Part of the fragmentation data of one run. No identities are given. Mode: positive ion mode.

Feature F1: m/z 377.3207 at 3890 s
peak_list = {55.0552: 2, 57.0708: 14, 67.0551: 5, 69.0707: 100, 81.0707: 16, 83.0863: 31, 95.0862: 7, 107.0861: 6, 109.1018: 8, 121.1016: 5, 123.1172: 5, 125.1329: 6, 135.1172: 2, 143.0857: 3, 155.0856: 4, 157.1015: 18, 159.1171: 12, 171.1171: 4, 173.1329: 2, 183.1171: 12, 185.1328: 4, 195.1172: 3, 197.1329: 6, 199.1485: 8, 209.1329: 3, 211.1483: 7, 213.1643: 5, 223.1485: 4, 225.1642: 6, 237.1643: 3, 251.1800: 26, 252.1877: 17, 253.1955: 18, 293.2269: 9, 307.2423: 4, 377.3208: 37}

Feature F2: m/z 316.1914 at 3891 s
peak_list = {70.0660: 2, 116.0711: 5, 119.0860: 58, 120.0894: 3, 131.0859: 20, 145.1015: 6, 159.0808: 3, 172.0886: 5, 173.0966: 18, 173.1329: 100, 174.0997: 2, 174.1362: 10, 183.1173: 3, 201.1278: 82, 202.1311: 10}

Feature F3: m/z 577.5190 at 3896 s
peak_list = {55.0552: 13, 57.0708: 45, 58.0741: 6, 67.0551: 39, 68.0585: 7, 69.0708: 48, 70.0741: 8, 71.0864: 44, 72.0898: 3, 79.0551: 12, 81.0707: 71, 82.0740: 16, 83.0863: 59, 84.0896: 11, 85.1020: 30, 86.1053: 5, 93.0707: 13, 94.0740: 3, 95.0862: 100, 96.0896: 23, 97.1019: 35, 98.1053: 8, 107.0863: 11, 109.1018: 52, 110.1052: 13, 111.1175: 11, 112.1208: 3, 121.1017: 25, 122.1050: 8, 123.1172: 24, 124.1206: 3, 135.1172: 20, 136.1206: 9, 149.1331: 11, 202.8009: 3, 266.2574: 5}

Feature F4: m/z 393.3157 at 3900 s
peak_list = {57.0708: 3, 69.0707: 30, 81.0706: 2, 83.0862: 9, 95.0862: 3, 107.0860: 2, 109.1017: 6, 121.1016: 2, 123.1172: 2, 125.1328: 2, 149.0235: 4, 150.0268: 3, 157.1013: 3, 173.0963: 2, 199.1120: 5, 211.1484: 6, 215.1432: 4, 227.1433: 2, 241.1590: 3, 249.1640: 6, 250.1723: 2, 251.1796: 6, 253.1593: 3, 267.1745: 13, 268.1824: 99, 269.1868: 16, 335.2735: 2, 375.3047: 7, 393.3156: 100}

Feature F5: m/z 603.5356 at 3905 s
peak_list = {57.0708: 7, 67.0550: 50, 69.0707: 63, 71.0863: 10, 79.0550: 15, 81.0706: 80, 83.0862: 64, 84.0895: 3, 85.0655: 4, 85.1019: 5, 93.0705: 25, 95.0861: 100, 96.0895: 4, 97.0654: 5, 97.1018: 53, 99.0810: 4, 107.0860: 18, 109.1017: 55, 111.0809: 7, 111.1173: 17, 121.1015: 56, 123.1172: 18, 125.0965: 3, 135.1171: 50, 136.1204: 3, 137.1327: 7, 139.1119: 7, 149.1327: 21, 151.1483: 7, 153.1277: 4, 163.1482: 8, 165.1640: 6, 177.1639: 4, 247.2422: 12, 265.2529: 17, 603.5351: 10}

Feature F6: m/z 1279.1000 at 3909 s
peak_list = {267.1742: 6, 268.1824: 46, 269.1862: 10, 292.0295: 3, 393.3156: 100, 394.3190: 34, 395.3221: 3}

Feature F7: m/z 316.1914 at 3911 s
peak_list = {70.0659: 2, 116.0710: 5, 119.0859: 59, 120.0892: 4, 131.0858: 21, 145.1014: 6, 159.0807: 3, 172.0885: 5, 173.0965: 19, 173.1328: 100, 174.1360: 12, 183.1171: 4, 201.1276: 86, 202.1310: 11, 316.1908: 2}

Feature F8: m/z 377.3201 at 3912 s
peak_list = {57.0708: 19, 67.0551: 7, 69.0707: 100, 70.0741: 3, 81.0707: 20, 83.0863: 39, 95.0862: 10, 107.0861: 7, 109.1017: 6, 114.0749: 3, 121.1017: 7, 123.1173: 3, 125.1328: 6, 135.1169: 3, 145.1013: 2, 148.9912: 3, 155.0858: 7, 157.1014: 24, 159.1170: 19, 171.1174: 10, 183.1172: 13, 197.1329: 9, 199.1485: 7, 202.7939: 3, 202.8029: 2, 209.1330: 7, 211.1479: 10, 213.1638: 2, 225.1643: 3, 251.1799: 34, 252.1876: 17, 253.1953: 18, 292.0246: 2, 293.2264: 9, 307.2419: 2, 377.3204: 43}

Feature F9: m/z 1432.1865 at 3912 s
peak_list = {102.9854: 48, 109.1017: 4, 111.1174: 3, 120.9958: 100, 121.1016: 3, 135.1171: 5, 149.1326: 3, 193.0169: 10, 211.0281: 3, 265.2530: 3, 603.5356: 17, 604.5388: 4}

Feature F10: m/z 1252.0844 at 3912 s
peak_list = {267.1743: 5, 268.1823: 34, 269.1886: 6, 368.4251: 3, 393.3156: 100, 394.3190: 17}

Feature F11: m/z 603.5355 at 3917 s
peak_list = {55.0551: 15, 57.0708: 15, 67.0551: 53, 68.0584: 10, 69.0707: 73, 70.0741: 12, 71.0863: 13, 79.0550: 13, 81.0706: 82, 82.0740: 20, 83.0863: 71, 84.0896: 14, 85.1019: 7, 93.0705: 19, 94.0739: 7, 95.0862: 100, 96.0895: 28, 97.1018: 58, 98.1052: 15, 107.0861: 18, 108.0893: 8, 109.1017: 49, 110.1049: 15, 111.0810: 7, 111.1173: 20, 120.9958: 7, 121.1016: 44, 122.1048: 20, 123.1172: 19, 135.1171: 44, 136.1204: 20, 149.1327: 22, 150.1360: 7, 163.1481: 9, 265.2529: 8, 266.2556: 8}

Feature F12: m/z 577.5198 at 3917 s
peak_list = {55.0552: 10, 57.0708: 36, 67.0551: 45, 69.0707: 50, 70.0741: 3, 71.0863: 40, 79.0550: 8, 81.0706: 73, 82.0739: 2, 83.0863: 57, 84.0896: 2, 85.1019: 26, 93.0705: 12, 95.0862: 100, 96.0896: 5, 97.1018: 45, 98.1050: 3, 99.0810: 3, 107.0860: 8, 109.1017: 53, 110.1051: 3, 111.0809: 3, 111.1173: 12, 121.1016: 27, 123.1172: 22, 125.1329: 3, 135.1170: 22, 137.1326: 9, 149.1327: 12, 151.1483: 5, 163.1483: 4, 165.1641: 4, 239.2373: 6, 247.2424: 8, 265.2531: 10, 577.5205: 14}

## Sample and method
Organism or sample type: Aspergillus aculeatus
Acquired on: Q Exactive
Project: FAC-MS A terreus
Tags: FAC-MS
Accession: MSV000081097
